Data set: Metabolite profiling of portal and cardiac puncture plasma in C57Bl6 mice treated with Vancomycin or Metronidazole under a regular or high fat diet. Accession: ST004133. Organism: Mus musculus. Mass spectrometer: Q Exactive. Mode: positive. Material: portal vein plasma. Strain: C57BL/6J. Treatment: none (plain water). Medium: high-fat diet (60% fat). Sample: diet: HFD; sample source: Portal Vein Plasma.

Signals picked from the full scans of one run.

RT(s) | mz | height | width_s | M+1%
518 | 216.062 | 1.1e6 | 4 | 6
518 | 355.009 | 2.4e5 | 5 | -
518 | 585.355 | 3.6e5 | 9 | -
519 | 262.127 | 2.0e5 | 3 | 13
519 | 104.106 | 1.0e6 | 2 | -
519 | 246.132 | 2.7e5 | 3 | 14
519 | 245.159 | 3.6e5 | 4 | 9
520 | 253.182 | 3.4e5 | 5 | 30
520 | 584.352 | 1.7e6 | 9 | 55
520 | 256.211 | 8.9e5 | 3 | 12
521 | 261.142 | 2.4e5 | 3 | 15
521 | 110.008 | 8.3e5 | 2 | -
521 | 116.070 | 6.4e5 | 20 | -
521 | 284.206 | 4.5e5 | 6 | -
522 | 244.211 | 2.6e6 | 3 | 14
522 | 276.117 | 1.3e6 | 4 | 12
522 | 85.028 | 3.6e5 | 1 | -
522 | 192.061 | 6.8e5 | 9 | -
523 | 153.032 | 1.1e6 | 7 | -
523 | 152.035 | 9.6e5 | 7 | -
523 | 205.120 | 1.0e6 | 2 | -
523 | 81.017 | 3.0e5 | 123 | -
523 | 226.103 | 7.3e5 | 4 | -
523 | 128.070 | 2.3e5 | 25 | -
523 | 111.009 | 2.1e5 | 5 | -
523 | 130.086 | 1.9e5 | 6 | -
523 | 128.019 | 1.4e6 | 4 | 4
523 | 102.127 | 1.4e6 | 3 | -
523 | 110.008 | 1.3e6 | 4 | -
524 | 85.028 | 6.1e5 | 3 | -
524 | 129.019 | 2.4e5 | 7 | -
524 | 112.006 | 2.1e5 | 6 | -
524 | 85.028 | 5.2e5 | 3 | -
524 | 407.236 | 3.6e5 | 2 | 37
524 | 145.049 | 5.4e5 | 4 | -
524 | 330.146 | 3.6e5 | 4 | -
524 | 144.981 | 3.5e5 | 39 | -
524 | 94.045 | 3.2e5 | 6 | -
524 | 130.016 | 2.7e5 | 6 | -
525 | 562.841 | 2.9e5 | 3 | -
525 | 169.045 | 8.0e5 | 9 | -
525 | 129.065 | 5.1e5 | 4 | -
525 | 239.147 | 2.3e5 | 27 | -
525 | 231.096 | 1.9e5 | 5 | -
526 | 148.132 | 4.1e5 | 4 | -
526 | 100.111 | 3.0e5 | 11 | -
526 | 181.987 | 1.6e5 | 11 | -
526 | 248.147 | 1.3e6 | 3 | 11
526 | 272.206 | 3.1e5 | 4 | -
526 | 146.979 | 1.9e5 | 32 | -
527 | 188.034 | 6.1e5 | 4 | 7
527 | 196.153 | 2.7e5 | 8 | -
527 | 149.026 | 1.7e5 | 5 | -
527 | 262.163 | 1.7e6 | 3 | 12
527 | 240.179 | 3.1e5 | 61 | -
527 | 606.365 | 1.8e6 | 9 | 63
527 | 370.997 | 2.3e5 | 4 | -
528 | 110.008 | 5.6e5 | 1 | -
528 | 159.076 | 4.7e5 | 4 | 9
528 | 607.369 | 4.1e5 | 9 | -
528 | 147.120 | 2.3e6 | 4 | 2
528 | 104.106 | 5.7e5 | 7 | -
529 | 102.127 | 1.5e6 | 13 | -
529 | 167.012 | 1.4e6 | 2 | -
530 | 132.138 | 2.8e5 | 4 | 9
530 | 296.043 | 1.9e5 | 7 | -
530 | 84.959 | 4.9e5 | 2 | -
531 | 221.168 | 2.6e5 | 3 | 31
531 | 115.122 | 2.2e5 | 31 | -
531 | 110.008 | 3.9e5 | 3 | -
531 | 428.279 | 1.7e5 | 3 | -
531 | 114.091 | 1.9e5 | 26 | -
533 | 584.854 | 3.5e5 | 8 | 47
533 | 189.086 | 2.4e5 | 3 | -
533 | 239.062 | 1.8e5 | 3 | -
533 | 125.020 | 1.6e5 | 3 | -
533 | 248.147 | 7.9e5 | 6 | -
533 | 115.122 | 2.6e5 | 2 | -
534 | 629.882 | 2.9e5 | 2 | -
534 | 184.093 | 2.4e6 | 4 | 8
534 | 163.109 | 2.2e6 | 4 | -
534 | 628.377 | 1.8e6 | 8 | 32
534 | 323.215 | 1.4e6 | 2 | 14
534 | 200.067 | 4.3e5 | 3 | -
534 | 345.197 | 3.9e5 | 2 | -
534 | 255.942 | 2.3e5 | 9 | -
534 | 170.957 | 1.9e5 | 9 | -
534 | 142.025 | 3.4e5 | 2 | -
534 | 642.393 | 2.2e5 | 5 | 78
535 | 628.879 | 1.2e6 | 8 | -
535 | 122.546 | 6.3e5 | 3 | -
535 | 159.959 | 2.2e5 | 4 | -
535 | 300.200 | 2.0e5 | 4 | -
535 | 296.968 | 2.3e5 | 2 | -
536 | 102.033 | 5.7e5 | 6 | -
536 | 126.989 | 3.8e5 | 13 | -
536 | 273.953 | 2.1e5 | 6 | -
536 | 84.959 | 1.7e6 | 6 | -
536 | 129.978 | 3.1e5 | 6 | -
536 | 90.525 | 2.1e5 | 5 | -
